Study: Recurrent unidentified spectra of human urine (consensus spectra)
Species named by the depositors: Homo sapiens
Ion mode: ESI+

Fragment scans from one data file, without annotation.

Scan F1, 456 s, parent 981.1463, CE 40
strong (>30%): 194.9969 213.0074 237.0075 255.0181 265.0023
medium (5-30%): 144.9810 162.9913 176.9865 186.9919 214.9868 232.9973 283.0134 292.9981 311.0079 315.0185
weak (<5%): 126.9704 158.9968 190.9866 205.0029 218.9971 231.0183 251.0082 273.0075 275.0082 291.0184 462.7400 470.2999 616.9783

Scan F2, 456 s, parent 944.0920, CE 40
strong (>30%): 288.0220 333.9733 351.9841
medium (5-30%): 194.9968 254.0161 270.0111 272.0268 315.9627 324.0216 374.0374 392.0482
weak (<5%): 66.8973 138.0552 213.0071 252.0016 273.8958 306.0325 323.6719 333.9500 356.0284 392.0207 464.8661 491.6774 680.6429 725.5068 807.3434 893.9124 903.7642

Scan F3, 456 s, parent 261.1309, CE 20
strong (>30%): 261.1312

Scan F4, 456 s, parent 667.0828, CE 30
strong (>30%): 213.0074 255.0180 283.0129 311.0079
medium (5-30%): 231.0180 232.9973 237.0073 251.0078 265.0023 273.0286 291.0181 292.9973 349.0084 353.0183 371.0293
weak (<5%): 162.9917 176.9861 190.9865 194.9967 205.0020 236.0235 275.0084 278.0341 280.9977 293.0179 330.9978 333.0296 334.0239

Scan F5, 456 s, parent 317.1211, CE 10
strong (>30%): 317.1210
weak (<5%): 141.0913 294.0268

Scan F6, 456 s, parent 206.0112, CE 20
strong (>30%): 182.9953
medium (5-30%): 120.9707 138.9813 201.0060 206.0108
weak (<5%): 107.0493 116.0531 119.9731 135.9567 137.9835 146.0603 164.9849 177.9673 178.0502 197.0110

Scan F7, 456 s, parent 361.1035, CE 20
strong (>30%): 185.0711 361.1036
weak (<5%): 185.1151

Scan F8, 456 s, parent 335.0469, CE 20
strong (>30%): 201.0100 249.0351 293.0249 335.0469
medium (5-30%): 149.0235 158.9881 271.2019 275.0144 292.0412
weak (<5%): 115.9823 159.0418 182.9995 199.0216 206.0292 207.0629 231.0245 255.0605 294.0269 307.0410

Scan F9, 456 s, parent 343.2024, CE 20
strong (>30%): 343.2021
weak (<5%): 167.0682 227.0231 301.9632 302.0010 302.9613 319.9737

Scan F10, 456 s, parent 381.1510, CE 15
strong (>30%): 127.0756
medium (5-30%): 61.0399 205.0839
weak (<5%): 109.0649 141.0184 187.1080 192.9788 194.9580 199.0216 205.0472 216.0982 247.0097 254.9784 266.0112 338.9703 357.9412

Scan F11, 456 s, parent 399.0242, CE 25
strong (>30%): 213.0073 237.0074 255.0180 265.0023
medium (5-30%): 144.9811 176.9863 194.9968 223.0947 232.9973 283.0128 292.9973 311.0079
weak (<5%): 114.0663 126.9709 158.9966 162.9917 186.9918 211.0282 214.9865 218.9968 223.0585 231.0177 235.0183 251.0100 273.0075 291.0179 309.0277 353.0184

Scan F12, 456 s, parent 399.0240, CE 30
strong (>30%): 194.9967 213.0073 237.0073 255.0179
medium (5-30%): 144.9811 162.9917 176.9862 186.9917 223.0945 265.0022 283.0128 292.9973
weak (<5%): 114.0663 116.9861 126.9706 158.9967 170.9968 205.0022 211.0280 214.9867 218.9969 223.0595 231.0178 232.9973 235.0185 239.0226 273.0076 311.0079

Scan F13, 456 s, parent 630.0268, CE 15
strong (>30%): 333.9731 453.9943 491.9947
medium (5-30%): 315.9624 351.9836 374.0374 412.0378 472.0048 473.9841 630.0269
weak (<5%): 347.9891 352.0164 370.0274 392.0480 429.9946 510.0053 550.0694

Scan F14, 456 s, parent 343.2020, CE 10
strong (>30%): 343.2019
weak (<5%): 319.9736

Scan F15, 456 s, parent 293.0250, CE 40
strong (>30%): 107.0493 158.9881 206.0291 207.0132
medium (5-30%): 115.9823 116.9663 118.9673 184.9906 204.0139 204.9979 231.0245 232.0086 249.0353
weak (<5%): 56.9648 70.0651 84.9597 91.0543 147.0441 149.0232 161.0109 179.0005 179.9869 189.0025 222.1151 229.9930 232.9926 251.0035 275.0149

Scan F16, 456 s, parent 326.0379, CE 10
strong (>30%): 326.0379
weak (<5%): 308.0274

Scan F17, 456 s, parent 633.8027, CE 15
strong (>30%): 633.8025
medium (5-30%): 457.1861 512.1402 533.7622
weak (<5%): 187.1079 201.0870 387.1071 447.1296 454.2301 458.1085 458.1884 489.1405 507.1491 513.1447 534.2642 624.7949

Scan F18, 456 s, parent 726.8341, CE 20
strong (>30%): 345.1407 554.7669 726.8336
medium (5-30%): 173.0921 201.0873 240.0985 258.1084 286.1401 300.1188 317.1459 327.1298 346.1435 383.1928 440.2136 555.2686
weak (<5%): 116.0705 171.0765 326.0373 469.7349 515.2104 555.7692 626.7930

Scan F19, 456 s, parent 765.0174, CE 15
strong (>30%): 187.1082 357.1775 454.2304
medium (5-30%): 70.0655 188.1115 358.1814 372.1521 455.2335 511.2523 765.0178
weak (<5%): 186.0878 187.0717 244.1295 261.1200 354.1421 373.1550 759.3477

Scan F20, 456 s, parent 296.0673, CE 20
strong (>30%): 296.0673
medium (5-30%): 208.0143 252.0408 280.9792
weak (<5%): 178.2269 213.0170 254.9785 255.0547 257.9634 272.9740 272.9901 273.0653 273.9841 275.9734 278.0572 290.9845 294.0515

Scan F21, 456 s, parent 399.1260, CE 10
strong (>30%): 399.1259
medium (5-30%): 223.0934 339.0859
weak (<5%): 114.0649 205.0828 357.0582 357.0965 357.8923 358.0615 359.0546

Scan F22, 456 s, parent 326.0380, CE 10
strong (>30%): 326.0379
weak (<5%): 308.0274

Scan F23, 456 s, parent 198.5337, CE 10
strong (>30%): 121.0279 156.9657
medium (5-30%): 85.0278 97.0278 112.9757 115.9636 122.0313 123.0320 156.9901 158.0026 174.9762 176.0024 178.0329 180.0652 181.0719 187.0382 192.0179 194.0124
weak (<5%): 127.0386 133.9741 145.0494 156.0377 157.9740 157.9893 171.0874 174.0072 175.9845 181.0859

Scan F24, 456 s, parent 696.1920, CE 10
strong (>30%): 696.1916
weak (<5%): 339.0840 357.0939 501.1378 520.1584 534.1390

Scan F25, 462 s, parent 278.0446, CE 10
strong (>30%): 236.0229 237.0069 254.0334 278.0447
medium (5-30%): 178.2258 198.0584 218.0126 234.0199 252.0654 255.0170 255.0542 260.0948
weak (<5%): 110.8441 171.0729 193.9868 224.9002 234.0545 241.9502 242.0848 254.8435

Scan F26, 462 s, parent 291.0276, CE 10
strong (>30%): 206.0110
medium (5-30%): 291.0270
weak (<5%): 164.9852 168.1023 178.2282 182.9949 224.0221 247.0385 248.9004 250.0018 250.0160 262.9286 267.8712 268.0117 268.0491

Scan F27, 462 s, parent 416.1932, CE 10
strong (>30%): 416.1929
medium (5-30%): 360.0843
weak (<5%): 137.1525 170.0925 183.0585 184.0527 240.0860 240.1152 255.0983 258.7806 261.1198 289.9106 299.0882 343.4263 356.0981 375.0990 398.1490

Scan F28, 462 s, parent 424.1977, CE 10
strong (>30%): 424.1973
weak (<5%): 97.9773 122.9526 177.0545 212.8000 247.0441 248.1116 249.0735 256.2879 289.0741 295.1291 299.3479 300.9606 301.6725 326.8020 330.6695 363.8264 385.2325 400.9270

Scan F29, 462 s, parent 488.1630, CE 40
strong (>30%): 180.0882

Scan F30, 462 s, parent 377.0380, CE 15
strong (>30%): 176.9697 243.0166 317.0169
medium (5-30%): 185.0110 201.0754 203.0215 261.0270 316.9453 359.0280 377.0390
weak (<5%): 109.1261 111.9949 151.9776 168.9262 182.9951 183.1019 195.1229 201.0059 212.1297 240.0135 255.0182 293.1127 311.3399 334.9548 335.0262 336.9324 353.9244 354.9442

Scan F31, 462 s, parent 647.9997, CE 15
strong (>30%): 392.0103
medium (5-30%): 430.0108
weak (<5%): 139.0394 253.9787 271.9889 334.0452 390.0100 393.0097 411.9997 450.9243 509.9680

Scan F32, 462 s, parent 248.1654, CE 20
strong (>30%): 248.1651
medium (5-30%): 242.9946
weak (<5%): 54.9576 105.0337 169.0240 179.0007 182.0815 192.0085 192.9117 202.1077 205.0161 206.0127 207.0174 220.0068 220.9058 222.0188 223.9052 224.0235 224.9277 224.9838 225.0070 225.0270 225.0437 230.0482 230.0823 230.1386 233.1413 242.0340

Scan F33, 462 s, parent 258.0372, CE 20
strong (>30%): 233.9848 234.9928 258.0373
medium (5-30%): 186.0525 214.0474 216.9810 217.9896 218.0122 235.9849 235.9988 236.0227 240.0981 253.0034
weak (<5%): 114.0657 140.0680 195.0471 200.0016 212.0736 212.9706 214.9639 214.9870 215.0225 215.9733 217.0037 230.9809 235.0147 240.0179 240.0859

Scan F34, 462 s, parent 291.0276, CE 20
strong (>30%): 182.9951 206.0111
medium (5-30%): 116.9720 168.1019 169.1053 178.2249 247.0396 248.9000 255.0400
weak (<5%): 98.9615 107.0491 110.9754 128.9859 164.9849 174.9799 186.9799 189.0910 202.9749 204.0333 224.0213 227.0218 234.9684 245.1903 267.8714 268.0493 273.1852 285.9893 291.0297

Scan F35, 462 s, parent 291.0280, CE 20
strong (>30%): 182.9954 206.0114
medium (5-30%): 116.9723 168.1023 247.0397 248.9016
weak (<5%): 98.9618 105.0338 114.0668 144.9807 169.1055 171.0814 174.9803 178.0552 201.0064 202.8948 205.1735 209.0122 227.0229 230.8907 249.0275 249.9801 250.0393 262.9279 267.8716 268.0491 273.0196 291.0311

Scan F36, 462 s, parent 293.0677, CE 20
strong (>30%): 293.0684
medium (5-30%): 149.0235 184.9905 205.0159 208.0067 249.0417 269.0330 270.0406 287.0445
weak (<5%): 158.9882 178.2267 179.0008 194.9965 205.0009 206.0292 207.9933 213.0074 223.0116 224.0234 226.0040 249.1237 251.0232 251.8990 254.9657 269.8718 269.9097 275.0146 277.9807

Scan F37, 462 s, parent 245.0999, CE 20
strong (>30%): 245.1001
weak (<5%): 144.0810 187.0944 199.0281 203.0819 221.9850 239.9958

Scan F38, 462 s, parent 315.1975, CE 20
strong (>30%): 187.1121 315.1963
medium (5-30%): 238.1441 251.8996 256.1552 269.1905 297.1853
weak (<5%): 56.0532 89.9452 130.1206 139.0867 147.0808 192.9607 220.9639 228.9974 231.0214 232.9283 233.8885 250.9021 251.1792 251.2296 269.1542 269.9105 284.9232 287.2017 309.9016

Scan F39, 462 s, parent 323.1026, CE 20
strong (>30%): 277.0961
medium (5-30%): 233.0699 300.0951 306.0950
weak (<5%): 178.2268 195.0631 214.9849 238.0172 240.9808 256.0278 278.1002 281.0106 282.0847 295.1064 299.0909 318.1057

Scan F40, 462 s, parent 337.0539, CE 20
strong (>30%): 161.0714 199.0217 337.0537
medium (5-30%): 161.0212 178.2273 181.0112 217.0332
weak (<5%): 52.9205 85.9286 98.1378 152.9003 182.9851 231.1278 232.7690 250.0679 252.0305 295.9848 296.0260 314.0320 319.1147 324.2053

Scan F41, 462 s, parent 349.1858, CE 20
strong (>30%): 349.1839
weak (<5%): 64.0862 72.8797 82.0542 95.9398 207.1252 240.8133 245.0012 320.6562 326.8982 331.0760 343.1600 347.2295

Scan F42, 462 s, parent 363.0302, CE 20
strong (>30%): 187.0427 221.0238 239.0345
medium (5-30%): 186.0496 187.0531 212.9849 223.0390 241.0499 242.0101 256.9745 260.0206 275.0372 302.9966 309.1818 321.0074
weak (<5%): 95.0493 116.0708 126.9951 187.0965 196.9894 208.8383 233.7689 238.9648 241.0031 259.0613 281.0541 281.1859 297.1816

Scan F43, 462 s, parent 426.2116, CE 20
strong (>30%): 58.0654 426.2130
medium (5-30%): 88.8878 177.0551 188.0685 249.0741 250.0695 250.1076 250.1808 292.1897 367.0728 378.6919 383.9584 385.0443 386.0459
weak (<5%): 64.9284 189.7731 334.0565 371.9714

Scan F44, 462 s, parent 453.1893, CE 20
strong (>30%): 277.1551
medium (5-30%): 129.0659
weak (<5%): 112.8702 119.9888 128.1011 136.0760 141.0186 159.0289 188.2259 193.8133 206.0815 226.2367 240.9640 249.0427 249.1604 277.0687 277.3083 281.1136 288.0829 305.3334 334.7275 339.1540 343.8446 394.7740 409.1730 441.3221

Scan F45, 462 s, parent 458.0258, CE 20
strong (>30%): 173.9719 199.9876
medium (5-30%): 174.9805 177.9667 186.9796 202.9747 203.9825 204.9906 261.9883 281.9819 283.0014 289.9835 290.9907 300.0063 384.0167
weak (<5%): 114.0658 151.0386 187.9875 191.9825 198.9921 200.9904 231.9774 281.0994 301.0118 307.9962 311.9927 369.9990 397.9932

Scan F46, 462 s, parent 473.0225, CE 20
strong (>30%): 427.0175
medium (5-30%): 177.0546 178.2272 250.9701 251.9933 268.9959 287.0052 307.0105 311.0064 347.0066 365.0165 409.0064 445.0294 467.8375
weak (<5%): 68.0188 108.9480 225.0057 234.9203 258.8745 263.1364 265.8377 329.0167 334.0317 341.0173 368.8271 390.9960 416.8877 467.0691

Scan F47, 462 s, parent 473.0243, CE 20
strong (>30%): 427.0174
medium (5-30%): 177.0548 178.2255 225.0060 251.9937 268.9964 307.0109 311.0069 339.0012 347.0067 351.0009 365.0171 409.0064 445.0282
weak (<5%): 64.9171 90.0454 121.0285 123.1234 177.8625 188.9694 205.8646 250.9705 369.0102 388.2774 397.8522 398.9119 411.1555 426.9839

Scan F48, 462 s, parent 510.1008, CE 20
strong (>30%): 334.0681 510.1004
medium (5-30%): 141.0541
weak (<5%): 79.8816 113.9990 145.1398 169.9586 269.7175 334.0446 334.0921 334.1287 450.4173 484.1993 495.0715 498.1663

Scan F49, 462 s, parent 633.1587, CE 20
strong (>30%): 512.1397
medium (5-30%): 336.1088
weak (<5%): 54.9041 121.8496 174.8805 208.1816 245.9547 258.9359 300.2339 303.1446 310.0559 328.7536 333.4141 343.0957 348.8358 397.7503 405.4927 441.2000 457.1326

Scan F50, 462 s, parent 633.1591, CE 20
strong (>30%): 512.1401
medium (5-30%): 336.1089
weak (<5%): 57.9209 58.0153 97.1232 136.0732 192.1101 231.2832 263.1228 278.8076 322.7611 324.1719 325.0427 327.1512 343.0968 348.1680 361.1534 362.8656 384.2799 394.0417 415.0999 437.9618 480.5413 567.4239

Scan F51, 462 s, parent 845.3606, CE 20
strong (>30%): 434.1793
medium (5-30%): 258.1471
weak (<5%): 142.0764 152.1519 223.7538 245.3000 274.0914 351.3075 384.1080 441.6677 452.9461 506.5370 545.1264 582.3054 674.0117 694.8635 701.9451 721.2103 744.1456 785.8738
